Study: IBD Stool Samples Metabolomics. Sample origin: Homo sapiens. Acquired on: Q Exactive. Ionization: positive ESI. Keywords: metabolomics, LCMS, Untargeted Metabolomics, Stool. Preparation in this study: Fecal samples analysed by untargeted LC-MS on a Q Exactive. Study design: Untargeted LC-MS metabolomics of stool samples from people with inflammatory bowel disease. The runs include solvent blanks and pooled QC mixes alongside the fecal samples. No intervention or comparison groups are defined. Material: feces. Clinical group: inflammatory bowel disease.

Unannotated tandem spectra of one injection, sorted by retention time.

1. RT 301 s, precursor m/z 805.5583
MZ: 413.2666, 414.2700, 415.2822
norm. int.: 100.00, 39.38, 12.96

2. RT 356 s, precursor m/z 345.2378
MZ: 119.0858, 345.2380
norm. int.: 1.02, 100.00

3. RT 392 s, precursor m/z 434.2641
MZ: 51.0095, 70.9198, 91.8896, 97.0649, 99.0443, 110.0107, 137.0846, 145.8913, 205.0589, 210.2060, 434.2646
norm. int.: 5.69, 5.66, 9.36, 15.71, 8.14, 6.85, 6.95, 6.73, 7.01, 7.00, 100.00
